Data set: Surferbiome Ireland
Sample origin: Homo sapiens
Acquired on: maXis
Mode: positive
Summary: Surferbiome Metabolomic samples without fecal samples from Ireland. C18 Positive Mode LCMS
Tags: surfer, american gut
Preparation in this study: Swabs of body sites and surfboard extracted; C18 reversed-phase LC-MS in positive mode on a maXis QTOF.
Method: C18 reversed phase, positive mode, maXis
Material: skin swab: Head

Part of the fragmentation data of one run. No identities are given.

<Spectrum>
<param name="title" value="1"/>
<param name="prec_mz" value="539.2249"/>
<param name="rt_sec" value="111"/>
<m_z>337.1034 225.1084 338.1123 365.1381 369.1048 292.0383 263.0839 225.0788 225.0520 257.0318 266.1136 335.0900 376.1421 315.1215</m_z>
<y>100.0 32.7 29.8 26.7 18.0 14.2 13.4 12.3 12.0 12.0 11.8 11.8 11.8 11.6</y>
</Spectrum>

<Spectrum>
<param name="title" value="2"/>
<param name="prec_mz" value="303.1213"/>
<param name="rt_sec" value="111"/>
<m_z>137.0587 285.0589 94.0403 262.0757 111.1143 287.2008 197.0918 217.0753 246.0766 242.1448 264.9216 244.0881 86.0961 102.9372</m_z>
<y>100.0 14.8 13.8 13.4 13.0 13.0 12.5 12.5 12.1 11.5 11.1 10.7 10.4 10.2</y>
</Spectrum>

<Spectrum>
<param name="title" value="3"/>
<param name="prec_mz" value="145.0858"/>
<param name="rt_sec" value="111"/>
<m_z>145.0843 89.0608 126.1011 84.9586 119.0394 127.1028 127.0760</m_z>
<y>100.0 31.0 17.0 16.7 15.9 13.8 13.5</y>
</Spectrum>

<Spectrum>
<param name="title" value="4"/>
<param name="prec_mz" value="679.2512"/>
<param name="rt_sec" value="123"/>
<m_z>365.1355 366.1385 337.1041 338.1083 185.0852 243.0965 367.1422 339.1075 325.1604 149.0611 384.1297 253.1332 446.1802 461.1038</m_z>
<y>100.0 66.4 63.3 22.1 10.8 9.8 9.4 9.3 7.0 6.9 6.9 6.1 6.0 6.0</y>
</Spectrum>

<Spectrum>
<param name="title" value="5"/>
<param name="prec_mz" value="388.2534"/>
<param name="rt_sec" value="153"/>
<m_z>207.1367 371.2264 388.2503 372.2287 133.0851 123.0811 149.0926 137.0942 188.1073 209.1575 302.1349 177.1144 249.1482 233.1269</m_z>
<y>100.0 94.6 81.4 74.7 71.7 59.5 49.8 45.8 44.9 44.4 38.5 37.5 36.1 35.6</y>
</Spectrum>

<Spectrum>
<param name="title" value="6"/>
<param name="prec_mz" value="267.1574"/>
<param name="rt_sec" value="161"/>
<m_z>249.1121 267.1568 231.1228 250.1131 232.1249 159.0790 213.1149 107.0884 123.0788 221.1186 191.1026 170.0717 163.1114 209.1134</m_z>
<y>100.0 62.0 24.0 12.5 10.7 10.2 8.8 8.7 8.5 8.3 8.2 8.1 7.9 7.8</y>
</Spectrum>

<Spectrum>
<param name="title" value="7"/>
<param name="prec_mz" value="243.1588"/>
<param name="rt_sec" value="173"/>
<m_z>125.0965 225.1492 107.0856 143.1087 189.0980 243.1558 207.0997 161.0950 225.1105 111.0430 183.1023 119.0848 128.0615 133.0998</m_z>
<y>100.0 93.9 84.1 84.1 67.8 66.4 64.9 57.0 56.5 46.3 44.4 36.5 35.1 35.1</y>
</Spectrum>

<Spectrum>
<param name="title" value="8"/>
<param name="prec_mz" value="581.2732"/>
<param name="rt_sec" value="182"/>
<m_z>267.1574 268.1615 337.1087 261.0417 265.1414 309.1433 167.0715 417.1523 123.0414 307.1498 339.1705 355.1789 266.1320 263.1003</m_z>
<y>100.0 19.2 14.1 6.2 6.1 5.7 5.6 5.5 4.9 4.5 4.4 4.1 4.0 3.9</y>
</Spectrum>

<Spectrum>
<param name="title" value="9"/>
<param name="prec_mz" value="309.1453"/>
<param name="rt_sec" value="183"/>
<m_z>309.1457 139.0479 307.1490 291.1319 131.0868 251.1657 153.0924 253.1333 133.0881 101.0661 203.1449 205.1221 140.0755 211.0726</m_z>
<y>100.0 21.3 20.8 11.7 11.5 10.1 8.6 8.5 8.3 7.9 7.9 7.9 7.8 7.8</y>
</Spectrum>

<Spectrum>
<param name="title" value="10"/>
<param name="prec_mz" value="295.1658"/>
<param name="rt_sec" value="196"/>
<m_z>295.1650 277.1568 107.0509 133.0630 237.0946 195.1405 135.0824 95.0835 223.0822 125.0916 279.1412 279.0831 93.0713 261.2236</m_z>
<y>100.0 49.5 43.2 41.1 34.5 32.2 31.4 30.1 29.8 26.4 25.4 25.1 23.0 20.9</y>
</Spectrum>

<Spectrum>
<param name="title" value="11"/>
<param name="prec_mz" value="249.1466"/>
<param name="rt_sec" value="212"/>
<m_z>249.1481 95.0842 111.0808 203.0949 208.0540 123.1211 229.1018 230.0446 122.1060 243.8646 233.0846 137.0291 125.0961 233.1526</m_z>
<y>100.0 17.9 16.5 14.8 13.6 13.0 13.0 13.0 12.8 12.8 12.4 12.2 11.4 11.4</y>
</Spectrum>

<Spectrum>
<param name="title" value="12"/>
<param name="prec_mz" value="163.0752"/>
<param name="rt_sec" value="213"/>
<m_z>163.0753 105.0331 145.0960 120.0826 143.9962 127.0983 131.0253 119.0827 131.0003 134.1105 160.0742 84.9586 127.0737 117.0889</m_z>
<y>100.0 81.3 36.7 36.1 36.1 35.5 35.5 34.3 33.1 32.5 31.9 30.7 29.5 21.1</y>
</Spectrum>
